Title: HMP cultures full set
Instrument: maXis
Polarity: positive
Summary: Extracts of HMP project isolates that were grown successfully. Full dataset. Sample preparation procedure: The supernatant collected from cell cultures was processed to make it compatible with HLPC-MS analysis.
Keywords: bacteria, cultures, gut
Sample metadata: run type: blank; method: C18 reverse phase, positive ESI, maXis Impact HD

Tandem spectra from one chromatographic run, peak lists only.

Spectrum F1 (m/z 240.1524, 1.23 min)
large [> 50 %] at m/z 86.0954	110.0707	156.0757.
medium [15–50 %] at m/z 197.1273	199.1805	225.1222	235.1188.
small [≤ 15 %] at m/z 84.0807	87.0989	111.0713	157.0786	166.0618	211.1434	234.1212.

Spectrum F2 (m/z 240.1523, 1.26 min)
large [> 50 %] at m/z 86.0954	110.0700	156.0762.
medium [15–50 %] at m/z 225.1230	235.1205.
small [≤ 15 %] at m/z 84.0444	87.0994	93.0433	120.0775	157.0739	166.0601	183.1518	197.1291	199.1791	223.1521	234.1225.

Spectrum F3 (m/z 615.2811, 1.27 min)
large [> 50 %] at m/z 247.1103	615.2812.
medium [15–50 %] at m/z 129.1011.
small [≤ 15 %] at m/z 84.0797	150.0569	181.0977	195.1113	209.0911	222.1243	240.1324	248.1134	286.1394	351.1673	358.1421	369.1771	370.1830	376.1539	466.2288.

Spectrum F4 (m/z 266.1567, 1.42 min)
large [> 50 %] at m/z 120.0798	166.0853.
small [≤ 15 %] at m/z 121.0820	167.0874	219.1465.

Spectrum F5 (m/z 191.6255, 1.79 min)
large [> 50 %] at m/z 86.0957	110.0703.
small [≤ 15 %] at m/z 87.0991	95.0587	111.0736	138.0590	146.0990	156.0751	166.0609	178.1327.

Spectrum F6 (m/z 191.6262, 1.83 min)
large [> 50 %] at m/z 86.0951	110.0701.
small [≤ 15 %] at m/z 87.1006	151.1274	156.0743	168.0422.

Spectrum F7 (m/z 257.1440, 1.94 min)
large [> 50 %] at m/z 120.0791	156.0759.
medium [15–50 %] at m/z 86.0958	110.0699	253.1293.
small [≤ 15 %] at m/z 103.0518	121.0810	233.1608	235.1135	254.1314.

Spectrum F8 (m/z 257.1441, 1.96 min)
large [> 50 %] at m/z 120.0792	156.0764.
medium [15–50 %] at m/z 86.0962	110.0698	253.1286.
small [≤ 15 %] at m/z 103.0527	121.0824	233.1639	235.1168	254.1321.

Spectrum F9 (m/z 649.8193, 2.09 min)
large [> 50 %] at m/z 314.1698	649.8166.
medium [15–50 %] at m/z 217.1180	221.1020	235.1179	285.0997	315.1724	413.1585	493.2359.
small [≤ 15 %] at m/z 110.0697	166.0616	193.1074	204.0763	349.1630	363.1777	493.7371	541.7601	542.2673.

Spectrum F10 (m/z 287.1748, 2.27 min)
large [> 50 %] at m/z 116.0753	214.1402.
medium [15–50 %] at m/z 120.0857	142.1035	169.1161	186.1436.
small [≤ 15 %] at m/z 86.1002	110.0754	112.0913	113.0757	117.0790	127.0921	155.0880	156.1022	197.1133	215.1412.

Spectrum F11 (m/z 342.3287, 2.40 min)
large [> 50 %] at m/z 229.2148.
medium [15–50 %] at m/z 342.3286.
small [≤ 15 %] at m/z 86.1185	183.1975	211.1994	230.2183.

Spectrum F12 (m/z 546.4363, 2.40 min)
large [> 50 %] at m/z 286.2516.
medium [15–50 %] at m/z 136.1111	183.1972	263.2085.
small [≤ 15 %] at m/z 86.1185	178.1798	189.1732	211.1988	215.1947	235.2040	244.1932	261.1928	264.2126	279.2100	287.2540	301.2072.

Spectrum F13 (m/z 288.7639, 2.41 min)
large [> 50 %] at m/z 110.1029	116.1040.
medium [15–50 %] at m/z 86.1210	178.1862	223.2207	251.2238.
small [≤ 15 %] at m/z 111.1061	224.2242	252.2279.

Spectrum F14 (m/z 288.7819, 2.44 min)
large [> 50 %] at m/z 110.1097	116.1112	251.2396.
medium [15–50 %] at m/z 178.1974	223.2343.
small [≤ 15 %] at m/z 111.1125	117.1144	161.1654	183.2144	224.2372	252.2424.

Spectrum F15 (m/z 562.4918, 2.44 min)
large [> 50 %] at m/z 229.2361.
small [≤ 15 %] at m/z 104.0893	130.1320	175.1697	185.1582	203.1745	230.2395	316.2454	360.3238.

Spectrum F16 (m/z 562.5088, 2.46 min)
large [> 50 %] at m/z 229.2429.
medium [15–50 %] at m/z 360.3353.
small [≤ 15 %] at m/z 104.0923	130.1360	175.1757	185.1639	203.1801	230.2473	286.2874	316.2546	562.5110.

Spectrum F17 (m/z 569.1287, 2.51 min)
large [> 50 %] at m/z 230.2309.
medium [15–50 %] at m/z 226.2334.
small [≤ 15 %] at m/z 115.1432	129.1678	197.2274	198.2249	213.1962	231.2334	339.3771	468.4851.

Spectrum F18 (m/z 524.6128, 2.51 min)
large [> 50 %] at m/z 169.2194	197.2287	312.3505.
medium [15–50 %] at m/z 116.1291	213.2681	215.2496	310.3699	313.3541	409.4902.
small [≤ 15 %] at m/z 170.2226	173.2158	198.2325	263.2730	311.3737	326.3756	410.4921	425.4945	524.6096.

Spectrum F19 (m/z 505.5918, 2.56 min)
large [> 50 %] at m/z 229.2856	230.2453.
medium [15–50 %] at m/z 120.1494	136.1534	226.2493	249.3024.
small [≤ 15 %] at m/z 110.1341	115.1506	133.1370	197.2437	198.2371	213.2119	230.2880	231.2489	243.2747	325.3763	339.3964	468.5125.

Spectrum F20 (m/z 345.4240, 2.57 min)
large [> 50 %] at m/z 110.1352	251.2977.
medium [15–50 %] at m/z 116.1379	229.2892.
small [≤ 15 %] at m/z 83.1093	95.1149	111.1389	138.1470	166.1577	206.2509	217.2767	230.2913	234.2618	252.3009.

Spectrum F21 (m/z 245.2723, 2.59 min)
large [> 50 %] at m/z 120.1507	245.2723.
medium [15–50 %] at m/z 154.1634.
small [≤ 15 %] at m/z 98.1171	121.1537	153.1545	155.1669	172.2127	217.2601.

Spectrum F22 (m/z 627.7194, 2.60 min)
large [> 50 %] at m/z 229.2889	383.4542	627.7191.
medium [15–50 %] at m/z 127.1607	155.1721	217.2610	286.3439	384.4580.
small [≤ 15 %] at m/z 120.1506	230.2929	245.2715	399.4360	530.6116.

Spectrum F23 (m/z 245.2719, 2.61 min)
large [> 50 %] at m/z 120.1508	245.2726.
medium [15–50 %] at m/z 98.1173	154.1638.
small [≤ 15 %] at m/z 103.1113	121.1516	126.1199	148.1621	153.1548	155.1660	172.2128	217.2563.

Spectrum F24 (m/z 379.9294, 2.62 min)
large [> 50 %] at m/z 118.1544	217.2598	227.2354	245.2719	344.3836.
medium [15–50 %] at m/z 84.0929	102.1137	120.1499	169.1957	171.2123	199.2238	229.2511	244.2710	268.3209.
small [≤ 15 %] at m/z 147.1614	316.3506	326.3616	345.3823.

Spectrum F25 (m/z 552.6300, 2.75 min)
large [> 50 %] at m/z 229.2597	552.6296.
medium [15–50 %] at m/z 183.2320	211.2405	324.3770.
small [≤ 15 %] at m/z 230.2202	230.2626	325.3825	326.3567	342.3972	421.4749	439.4901.

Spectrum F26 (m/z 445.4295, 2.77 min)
large [> 50 %] at m/z 136.1316	235.2410.
medium [15–50 %] at m/z 155.1457	217.2233	229.2491	245.2308	263.2484	383.3882	399.3699.
small [≤ 15 %] at m/z 120.1294	127.1385	137.1359	230.2526	236.2455	286.2949	337.3659	384.3893	400.3713.

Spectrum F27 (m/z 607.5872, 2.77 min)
large [> 50 %] at m/z 230.2085.
medium [15–50 %] at m/z 136.1310.
small [≤ 15 %] at m/z 116.1191	120.1293	133.1152	155.1445	183.2249	213.1747	213.2478	217.2221	229.2493	231.2107	245.2267	337.3628	365.3716	376.3813	594.5731.

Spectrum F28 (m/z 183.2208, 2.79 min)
large [> 50 %] at m/z 156.2008	183.2239.
small [≤ 15 %] at m/z 85.0945	127.1645	153.1670	154.1709	157.2030	161.1337	162.1579	164.1496	174.1919.

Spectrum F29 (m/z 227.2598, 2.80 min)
large [> 50 %] at m/z 227.2595.
medium [15–50 %] at m/z 199.2546.
small [≤ 15 %] at m/z 84.1122	99.1158	112.1354	114.1336	125.1174	126.1349	141.1272	143.1618	151.1093	156.1384	171.1699	181.1691	182.2226	183.2212	211.1926.

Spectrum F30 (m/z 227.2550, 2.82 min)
large [> 50 %] at m/z 227.2554.
medium [15–50 %] at m/z 182.2182.
small [≤ 15 %] at m/z 84.1085	97.0699	98.1316	114.1303	115.9967	117.0971	123.1208	126.1483	131.1320	134.1406	141.1395	182.1447	195.1529	199.2499	209.1632	225.2538.

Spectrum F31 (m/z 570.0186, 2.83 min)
large [> 50 %] at m/z 245.1959.
medium [15–50 %] at m/z 120.1195	132.1453	171.2053	184.1327	185.2254	195.1762	199.1740	199.2076	213.2298	217.2062	227.1777	229.2298	342.2954	358.3196	360.3130.
small [≤ 15 %] at m/z 230.1879	455.4146.

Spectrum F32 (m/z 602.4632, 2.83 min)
large [> 50 %] at m/z 217.2041	245.2076	340.2435	360.3107.
medium [15–50 %] at m/z 116.1082	120.1207	167.1366	229.2297	263.2265	361.3130	459.3579	487.3636.
small [≤ 15 %] at m/z 86.1236	218.2091	246.2110	326.3152	341.2462	602.4594.

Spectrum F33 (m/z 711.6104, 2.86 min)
large [> 50 %] at m/z 344.2808.
medium [15–50 %] at m/z 86.1201	171.1620	199.1644	227.1681	298.2615	345.2848	397.3597	496.4569	583.4919.
small [≤ 15 %] at m/z 120.1142	169.1811	181.1491	197.1844	217.1957	229.1843	342.2787	428.3368.

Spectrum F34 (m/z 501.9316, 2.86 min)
large [> 50 %] at m/z 136.1136	229.2208.
medium [15–50 %] at m/z 86.1208	120.1156	185.2166	213.2215	217.1937	383.3406.
small [≤ 15 %] at m/z 116.1015	127.1217	155.1269	183.2013	230.2233	245.2007	261.2032	286.2585	384.3420	399.3146.

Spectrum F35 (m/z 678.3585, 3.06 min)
large [> 50 %] at m/z 174.0966	183.1535	211.1509	229.1604	258.0699	325.1499	326.2191	353.1438.
medium [15–50 %] at m/z 86.0979	116.0723	154.0909	215.1449	244.1369	245.1198	271.1490	450.2019	453.2263	678.3626.

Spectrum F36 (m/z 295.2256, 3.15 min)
large [> 50 %] at m/z 151.1110	277.2142	295.2288.
medium [15–50 %] at m/z 81.0677	83.0843	93.0712	97.1006	99.0801	107.0854	119.0841	135.1207	163.1092	189.1116	249.2167	275.2014	278.2207.
small [≤ 15 %] at m/z 133.1010	171.1069.

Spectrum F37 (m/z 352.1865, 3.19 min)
large [> 50 %] at m/z 179.1171	235.1066.
medium [15–50 %] at m/z 352.1866.
small [≤ 15 %] at m/z 123.0538	137.1044	180.1181	236.1112.

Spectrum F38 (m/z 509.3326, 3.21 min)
large [> 50 %] at m/z 154.1219	215.1379	295.1995.
medium [15–50 %] at m/z 182.1165	267.2068.
small [≤ 15 %] at m/z 86.0946	96.0793	112.1091	155.1234	183.1207	216.1434	229.1535	245.1126	268.2079	296.2047	451.2884	509.3316.

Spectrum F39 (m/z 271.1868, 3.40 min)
large [> 50 %] at m/z 271.1873.
small [≤ 15 %] at m/z 86.0959	106.0844	115.0590	118.9219	135.1246	146.0602	159.1053	168.0779	193.1498	197.0913	219.0762	226.1033	228.0759	228.2215	229.0999	241.0971	255.1557.

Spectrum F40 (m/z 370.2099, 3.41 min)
large [> 50 %] at m/z 178.0600	229.1546	273.1334	301.1295.
medium [15–50 %] at m/z 160.0494	188.0422	206.0546	274.1368.
small [≤ 15 %] at m/z 86.0951	132.0543	132.1018	183.1484	186.0930	211.1444	230.1593	255.1244	302.1314.

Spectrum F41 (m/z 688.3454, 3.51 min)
large [> 50 %] at m/z 211.1436	240.0768	326.2067	335.1500	363.1434.
medium [15–50 %] at m/z 116.0696	183.1489	222.0658	268.0703	336.1522	460.1966	461.1987	573.2869.
small [≤ 15 %] at m/z 229.1519	240.2296	241.0759	327.2127	364.1435.

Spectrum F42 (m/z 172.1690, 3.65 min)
large [> 50 %] at m/z 172.1663.
medium [15–50 %] at m/z 153.1297.
small [≤ 15 %] at m/z 88.0759	113.0206	116.1059	130.0880	162.0743.

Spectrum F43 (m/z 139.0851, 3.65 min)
large [> 50 %] at m/z 121.0753	139.0856.
medium [15–50 %] at m/z 109.0753.
small [≤ 15 %] at m/z 94.0610	96.0464	97.9900	108.0657	122.0741	122.8800.

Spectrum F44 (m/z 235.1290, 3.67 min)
large [> 50 %] at m/z 235.1309.
small [≤ 15 %] at m/z 111.0805	114.0435	117.0695	117.9972	139.0898	148.0553	156.0699	159.0662	162.0475	168.1590	177.1521	178.1253	179.1366	187.0236	205.0912	218.1285	224.1328.

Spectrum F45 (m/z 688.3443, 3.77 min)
large [> 50 %] at m/z 211.1438	268.0708	326.2066	335.1497	363.1451	460.1973.
medium [15–50 %] at m/z 116.0695	183.1483	250.0607	327.2095	364.1479	573.2836.
small [≤ 15 %] at m/z 212.1461	229.1561	269.0762	336.1530	461.2002	574.2847.

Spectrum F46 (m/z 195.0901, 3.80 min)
large [> 50 %] at m/z 107.0484	107.0942	124.1076	125.0706	167.1449	168.1486	169.1464	172.0799	184.0584.
medium [15–50 %] at m/z 93.0634	97.0577	100.0784	113.0684	123.0858	154.0709	163.0105	168.0010	187.9877.

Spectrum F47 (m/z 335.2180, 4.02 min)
large [> 50 %] at m/z 335.2188.
medium [15–50 %] at m/z 120.0795.
small [≤ 15 %] at m/z 85.0660	119.0767	153.0520	155.0949	161.0450	190.1601	195.1134	214.0253	224.0170	225.1704	249.0765	275.1984	294.1703	305.0822	305.1077	331.1077.

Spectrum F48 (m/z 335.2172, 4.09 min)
large [> 50 %] at m/z 335.2171.
small [≤ 15 %] at m/z 85.0984	96.0808	118.9972	120.0895	124.0728	130.0432	137.0979	157.1013	177.0147	220.9390	230.0623	231.0658	303.1266	313.1339	319.0806	333.1519	333.2152.

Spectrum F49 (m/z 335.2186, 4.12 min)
large [> 50 %] at m/z 335.2192.
small [≤ 15 %] at m/z 120.0827	134.0965	151.0652	161.0529	170.0972	175.1260	185.1286	186.1323	209.1269	212.1066	221.1204	232.1040	316.1503	320.0344	331.1106	332.1181	333.2020.

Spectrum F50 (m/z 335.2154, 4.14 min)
large [> 50 %] at m/z 335.2131.
medium [15–50 %] at m/z 333.1983.
small [≤ 15 %] at m/z 84.0786	86.0923	120.0779	137.0499	143.0263	149.0276	183.1140	201.1201	205.1820	214.1682	281.1142	285.1100	303.0666	314.1912	324.1378	330.7379.

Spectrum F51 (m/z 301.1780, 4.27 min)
large [> 50 %] at m/z 301.1823.
medium [15–50 %] at m/z 279.0919.
small [≤ 15 %] at m/z 84.0442	97.0706	147.1039	150.0585	156.0297	178.0864	189.8646	201.0908	211.1007	222.2006	231.2160	265.1588	277.1542	280.0897	297.2333	298.1019.

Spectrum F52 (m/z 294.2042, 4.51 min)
large [> 50 %] at m/z 294.2056.
medium [15–50 %] at m/z 112.0376.
small [≤ 15 %] at m/z 83.0858	91.0462	161.1335	169.0179	184.0921	206.1279	211.0788	211.1441	230.0811	237.0529	247.1210	260.2636	267.0341	267.1254	272.9620	291.0883.

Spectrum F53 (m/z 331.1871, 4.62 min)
large [> 50 %] at m/z 86.0966	106.0688	116.0571	129.0733	138.0687	172.1137	179.1206	185.0103	229.1269	245.1098	293.0989	303.1065	329.1864.
medium [15–50 %] at m/z 110.0662	151.0230	176.1424	227.1885	266.1494.

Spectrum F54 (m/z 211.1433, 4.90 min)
large [> 50 %] at m/z 211.1447.
small [≤ 15 %] at m/z 84.0714	86.0975	98.0560	99.0572	110.0596	138.1261	142.9688	150.8898	151.1036	155.0793	155.1481	167.1120	167.9508	169.0856	183.1470	187.1079	194.1168.

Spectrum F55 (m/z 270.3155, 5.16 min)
large [> 50 %] at m/z 270.3189.
small [≤ 15 %] at m/z 90.0561	124.9930	167.1201	185.1284	204.9767	213.0852	226.0404	235.1231	248.1228	265.1465.

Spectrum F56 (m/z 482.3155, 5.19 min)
large [> 50 %] at m/z 283.2643	482.3152.
small [≤ 15 %] at m/z 86.0909	104.0493	212.9124	241.1450	243.1629	244.0851	261.1718	279.1845	284.2658	305.1988	323.8846	331.2168	401.2582	402.3635.

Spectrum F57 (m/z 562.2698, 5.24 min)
large [> 50 %] at m/z 283.2622.
medium [15–50 %] at m/z 482.3117.
small [≤ 15 %] at m/z 284.2651	483.3192	562.2735.

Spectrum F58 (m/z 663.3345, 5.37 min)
large [> 50 %] at m/z 663.3313.
small [≤ 15 %] at m/z 84.0428	142.9370	155.0924	177.0498	212.1240	237.0703	243.1178	318.1702	341.1707	369.0912	373.1788	479.4776	543.3932	544.3853	559.0005	591.1944	593.9421.

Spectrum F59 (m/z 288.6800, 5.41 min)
large [> 50 %] at m/z 116.0702.
medium [15–50 %] at m/z 86.0986	110.0707	223.1553	251.1510.
small [≤ 15 %] at m/z 80.9474	138.0652	161.1090	169.1292	174.0986	178.1342	199.0684	211.1474	218.8854	225.0530	251.1083	252.1565	281.1249.

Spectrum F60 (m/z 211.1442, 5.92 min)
large [> 50 %] at m/z 211.1443.
medium [15–50 %] at m/z 86.0966	154.0753.
small [≤ 15 %] at m/z 87.0975	98.0606	121.0719	138.0950	139.0053	140.1328	155.1508	169.0591	183.1456	185.1603	192.1191	196.9278.
